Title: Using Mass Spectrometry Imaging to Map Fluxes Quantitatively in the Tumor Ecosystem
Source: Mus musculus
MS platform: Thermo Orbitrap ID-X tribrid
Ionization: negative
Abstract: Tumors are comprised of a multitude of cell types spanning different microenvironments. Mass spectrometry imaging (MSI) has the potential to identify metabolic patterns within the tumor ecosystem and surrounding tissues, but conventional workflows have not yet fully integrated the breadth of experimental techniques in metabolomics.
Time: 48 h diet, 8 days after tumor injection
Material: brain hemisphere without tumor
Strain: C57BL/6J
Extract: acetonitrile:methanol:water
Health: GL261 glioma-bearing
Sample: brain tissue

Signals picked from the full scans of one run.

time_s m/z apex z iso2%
248 68.023 2.2e3 - -
248 96.009 2.1e3 - -
248 424.086 2.0e3 - -
250 173.009 2.6e4 - -
250 111.009 2.2e4 1 -
250 135.895 1.9e4 - -
250 147.030 1.8e4 - -
250 306.060 1.7e4 - -
250 139.043 1.6e4 - -
250 571.131 1.6e4 1 28
250 128.035 1.3e4 - -
250 98.967 1.3e4 - -
250 307.064 1.2e4 - -
250 267.065 1.2e4 1 -
250 540.173 1.2e4 1 44
250 576.144 1.0e4 - -
250 157.123 9.4e3 - -
250 125.899 9.3e3 - -
250 87.009 9.0e3 - -
250 137.892 7.1e3 - -
250 614.282 6.8e3 1 -
250 307.054 6.1e3 - -
250 308.057 5.7e3 - -
250 309.061 5.6e3 - -
250 197.808 5.2e3 - -
250 92.928 5.0e3 - -
250 325.032 5.0e3 - -
250 130.931 4.8e3 - -
250 575.140 4.0e3 - -
250 621.294 3.9e3 2 -
250 574.143 3.9e3 - -
250 129.056 3.5e3 - -
250 237.025 3.4e3 - -
250 74.991 3.2e3 - -
250 582.163 3.1e3 - -
250 179.056 3.1e3 - -
250 175.063 3.1e3 - -
250 156.946 3.1e3 - -
250 289.055 3.0e3 - -
250 162.982 2.9e3 - -
250 312.070 2.6e3 - -
250 631.798 2.3e3 - -
250 189.004 2.2e3 - -
250 819.709 2.1e3 - -
250 148.015 1.9e3 - -
250 176.067 1.9e3 - -
250 236.041 1.8e3 - -
252 134.865 1.0e4 - -
252 149.045 9.6e3 - -
252 614.288 8.2e3 2 -
252 273.087 7.3e3 - -
252 575.146 6.0e3 - -
252 173.057 6.0e3 - -
252 215.006 5.2e3 - -
252 245.007 4.4e3 - -
252 88.040 4.3e3 - -
252 174.060 3.8e3 - -
252 819.389 3.0e3 3 -
252 230.997 2.9e3 - -
252 93.009 2.9e3 - -
252 116.025 2.4e3 - -
252 114.019 2.1e3 - -
252 217.003 2.0e3 - -
252 114.056 1.9e3 - -
254 142.998 3.3e4 1 -
254 134.893 2.6e4 - -
254 230.006 2.2e4 - -
254 138.039 9.3e3 - -
254 136.890 7.9e3 - -
254 119.035 7.3e3 - -
254 269.073 7.1e3 - -
254 96.969 6.4e3 - -
254 134.892 5.1e3 - -
254 130.023 4.7e3 - -
254 233.007 4.1e3 - -
254 167.837 4.0e3 - -
254 226.009 4.0e3 - -
254 187.098 3.5e3 - -
254 397.081 2.4e3 - -
254 236.105 2.2e3 - -
254 401.058 2.1e3 - -
254 625.293 1.9e3 - -
256 111.009 2.7e4 - -
256 235.014 2.4e4 - -
256 149.045 2.3e4 - -
256 138.040 1.9e4 - -
256 98.967 1.7e4 - -
256 112.988 1.3e4 - -
256 129.018 1.2e4 - -
256 231.010 1.2e4 - -
256 83.025 9.1e3 - -
256 614.539 8.1e3 - -
256 208.982 7.8e3 - -
256 232.004 7.6e3 - -
256 99.008 6.5e3 - -
256 234.010 4.4e3 - -
256 199.805 3.7e3 - -
256 103.022 3.6e3 - -
256 132.866 3.5e3 - -
256 288.778 3.2e3 - -
256 232.033 3.0e3 - -
256 209.934 2.9e3 - -
256 177.040 2.5e3 - -
256 138.890 2.2e3 - -
257 119.035 2.3e4 - -
257 232.013 1.0e4 - -
257 131.091 8.3e3 - -
257 331.070 7.3e3 - -
257 136.863 6.6e3 - -
257 75.009 6.5e3 - -
257 197.808 5.7e3 - -
257 614.790 5.0e3 - -
257 195.811 4.5e3 - -
257 286.912 3.5e3 - -
257 169.834 2.6e3 - -
257 130.957 2.5e3 - -
257 316.981 2.5e3 - -
257 615.040 2.5e3 - -
257 330.919 2.3e3 - -
257 176.019 1.9e3 - -
257 138.020 1.8e3 - -
259 132.868 2.8e4 - -
259 92.928 1.9e4 - -
259 71.014 1.4e4 - -
259 246.057 9.8e3 - -
259 187.061 8.6e3 - -
259 210.932 8.2e3 - -
259 327.057 7.9e3 - -
259 196.065 7.0e3 - -
259 124.988 6.0e3 - -
259 328.060 5.2e3 - -
259 179.029 4.4e3 - -
259 172.001 2.8e3 - -
259 248.054 2.7e3 - -
259 162.982 2.5e3 - -
259 239.004 2.5e3 - -
259 329.063 2.4e3 - -
259 243.017 2.4e3 - -
259 320.994 1.9e3 - -
259 74.962 1.8e3 - -
261 137.036 3.4e4 - -
261 179.056 2.7e4 - -
261 208.935 2.2e4 - -
261 163.061 1.2e4 - -
261 94.925 9.4e3 - -
261 199.038 8.6e3 - -
261 154.947 5.7e3 - -
261 312.908 4.8e3 - -
261 709.345 3.7e3 - -
261 163.025 3.3e3 - -
261 148.042 3.1e3 - -
261 143.071 2.6e3 - -
261 201.035 2.6e3 - -
261 193.072 2.0e3 - -
261 205.083 2.0e3 - -
261 223.028 1.9e3 - -
263 83.014 4.2e3 - -
265 116.928 3.0e4 - -
265 172.958 1.8e4 - -
265 181.029 1.3e4 1 15
265 88.040 6.5e3 - -
265 102.020 5.9e3 - -
265 92.022 4.8e3 - -
265 102.056 3.8e3 - -
265 136.040 1.8e3 - -
267 93.001 2.3e4 - -
267 91.031 1.3e4 - -
267 80.965 2.9e3 - -
267 164.065 2.7e3 - -
267 365.036 2.7e3 - -
267 209.067 2.4e3 - -
267 169.081 2.1e3 - -
267 361.007 1.9e3 - -
267 347.025 1.8e3 - -
267 450.949 1.8e3 - -
267 256.020 1.7e3 - -
267 354.960 1.7e3 - -
269 85.030 1.2e4 - -
269 130.931 6.8e3 - -
269 166.052 5.4e3 - -
269 254.011 3.9e3 - -
269 150.040 2.2e3 - -
269 211.040 2.1e3 - -
270 75.962 1.7e4 - -
270 203.082 1.1e4 - -
270 708.344 4.5e3 - -
270 178.051 4.5e3 - -
270 195.906 3.8e3 - -
270 253.217 2.9e3 - -
270 610.791 2.3e3 - -
270 283.030 1.9e3 - -
270 175.072 1.7e3 - -
272 194.906 2.7e4 - -
272 126.905 2.6e4 - -
272 236.005 9.2e3 1 -
272 237.125 8.7e3 - -
272 77.970 8.6e3 - -
272 604.034 8.3e3 - -
272 383.047 6.7e3 1 -
272 198.954 6.2e3 - -
272 260.036 6.1e3 - -
272 155.947 4.7e3 - -
272 401.058 4.6e3 - -
272 93.019 4.2e3 - -
272 414.876 4.0e3 1 -
272 155.002 4.0e3 - -
272 805.379 3.9e3 - -
272 99.020 3.8e3 - -
272 806.047 3.6e3 - -
272 180.060 3.6e3 - -
272 117.929 3.4e3 - -
272 253.031 3.3e3 - -
272 253.069 3.1e3 - -
272 335.902 3.0e3 - -
272 372.970 3.0e3 - -
272 390.981 2.5e3 - -
272 207.051 2.3e3 - -
272 116.050 2.2e3 - -
272 371.083 2.0e3 - -
272 175.061 1.9e3 - -
272 257.026 1.8e3 - -
272 277.931 1.7e3 - -
274 88.040 1.1e4 - -
274 293.176 9.4e3 - -
274 336.898 9.0e3 1 19
274 222.098 8.0e3 - -
274 157.123 7.3e3 1 -
274 603.783 7.3e3 2 -
274 272.883 5.9e3 - -
274 604.284 5.8e3 - -
274 98.025 4.8e3 - -
274 132.929 4.5e3 - -
274 170.997 4.3e3 - -
274 252.066 4.0e3 - -
274 131.046 3.7e3 - -
274 162.982 2.5e3 - -
274 76.972 2.3e3 - -
274 283.078 1.8e3 - -
274 546.937 1.7e3 - -
274 80.917 1.7e3 - -
276 95.980 3.5e4 1 -
276 93.001 2.7e4 - -
276 112.052 1.9e4 - -
276 83.025 1.3e4 - -
276 134.047 1.1e4 - -
276 114.936 8.0e3 - -
276 78.967 7.0e3 - -
276 276.932 5.9e3 - -
276 474.843 4.3e3 1 23
276 79.957 2.7e3 - -
276 264.060 2.5e3 - -
276 116.035 2.4e3 - -
276 159.093 1.8e3 - -
278 123.902 2.6e4 - -
278 123.045 1.4e4 - -
278 125.900 9.5e3 - -
278 165.040 7.0e3 - -
278 377.047 4.8e3 - -
278 102.056 4.5e3 - -
278 105.936 4.1e3 - -
278 248.098 4.0e3 - -
278 110.036 3.7e3 - -
278 249.102 3.6e3 - -
278 295.079 3.4e3 - -
278 247.095 2.9e3 - -
278 414.170 2.7e3 - -
278 446.168 2.1e3 - -
278 611.294 1.7e3 - -
280 116.050 2.2e4 - -
280 225.065 1.1e4 1 -
280 142.066 6.0e3 - -
280 156.006 6.0e3 - -
280 250.105 5.1e3 - -
280 251.109 5.0e3 - -
280 116.934 4.1e3 - -
280 611.043 3.4e3 - -
280 87.003 3.1e3 - -
280 293.072 2.9e3 - -
280 76.971 2.7e3 - -
280 292.069 2.6e3 - -
280 296.082 2.5e3 - -
280 189.077 2.4e3 - -
280 109.041 2.2e3 - -
280 246.092 2.2e3 - -
280 297.086 2.1e3 - -
280 175.025 2.0e3 - -
280 290.062 2.0e3 - -
280 93.973 1.9e3 - -
280 114.030 1.9e3 - -
280 112.023 1.8e3 - -
280 133.014 1.8e3 - -
282 243.062 1.9e4 1 -
282 604.036 5.9e3 2 -
282 152.996 5.3e3 - -
282 805.383 2.7e3 3 -
282 294.076 2.5e3 - -
282 291.066 2.4e3 - -
282 153.030 2.2e3 - -
282 115.033 1.8e3 - -
284 272.090 6.5e3 - -
284 75.009 6.1e3 - -
284 138.040 5.3e3 - -
284 283.068 4.8e3 - -
284 111.020 4.7e3 - -
284 100.986 4.4e3 - -
284 130.023 4.3e3 - -
284 603.785 4.2e3 - -
284 134.036 4.2e3 - -
284 288.085 3.1e3 - -
284 205.072 2.9e3 - -
284 171.066 2.3e3 - -
284 113.027 2.0e3 - -
284 315.984 1.9e3 - -
284 122.037 1.9e3 - -
286 190.051 1.1e4 1 -
286 327.057 1.0e4 - -
286 316.981 1.0e4 - -
286 165.040 9.7e3 - -
286 157.123 7.3e3 - -
286 308.995 6.7e3 - -
286 239.004 5.8e3 - -
286 105.936 5.4e3 - -
286 163.025 4.9e3 - -
286 174.017 4.6e3 - -
286 167.035 4.5e3 - -
286 216.088 4.3e3 - -
286 334.992 3.5e3 - -
286 394.959 2.5e3 - -
286 708.351 1.9e3 3 -
288 91.021 2.3e4 - -
288 114.936 7.6e3 - -
288 455.097 4.7e3 - -
288 96.976 4.3e3 - -
288 93.001 3.2e3 - -
288 144.045 2.7e3 - -
288 75.962 2.4e3 - -
290 190.051 1.4e4 1 -
290 216.018 1.3e4 - -
290 211.001 1.1e4 - -
290 170.057 9.8e3 - -
290 213.008 9.0e3 - -
290 214.011 6.8e3 - -
290 147.028 6.3e3 - -
290 212.005 6.1e3 - -
290 92.022 6.0e3 - -
290 215.015 5.9e3 - -
290 145.014 4.9e3 - -
290 169.054 3.3e3 - -
290 99.020 3.3e3 - -
290 167.047 2.7e3 - -
290 96.009 2.0e3 - -
292 96.977 2.3e4 - -
292 85.030 1.1e4 - -
292 125.900 1.1e4 - -
292 94.983 8.5e3 - -
292 168.050 4.7e3 - -
292 151.061 4.3e3 - -
292 166.044 3.2e3 - -
292 161.057 2.6e3 - -
292 239.140 2.1e3 - -
293 116.070 1.6e4 - -
293 99.926 5.6e3 - -
293 100.986 5.0e3 - -
293 359.048 4.5e3 1 24
293 189.004 4.3e3 - -
293 171.034 4.0e3 - -
293 124.015 3.8e3 - -
293 167.058 3.5e3 - -
293 149.045 3.2e3 - -
293 340.986 2.8e3 - -
293 258.921 2.8e3 - -
293 168.018 2.7e3 - -
295 335.050 1.1e4 - -
295 156.078 9.3e3 - -
295 151.061 7.3e3 - -
295 139.984 7.1e3 - -
295 187.019 6.2e3 - -
295 336.053 4.9e3 - -
295 337.056 4.0e3 - -
295 377.059 3.7e3 - -
295 230.017 3.2e3 - -
295 152.064 2.7e3 - -
295 338.060 2.6e3 - -
295 185.012 2.5e3 - -
295 191.016 2.2e3 - -
295 290.037 1.7e3 - -
295 128.072 1.7e3 - -
297 116.928 2.7e4 - -
297 167.019 1.6e4 1 -
297 114.056 6.5e3 - -
297 92.022 5.7e3 - -
297 153.068 3.9e3 - -
297 155.075 3.0e3 - -
297 154.071 2.7e3 - -
297 149.046 2.7e3 - -
297 173.082 1.9e3 - -
297 294.179 1.8e3 - -
297 234.933 1.7e3 - -
299 156.078 1.3e4 - -
299 174.017 1.2e4 - -
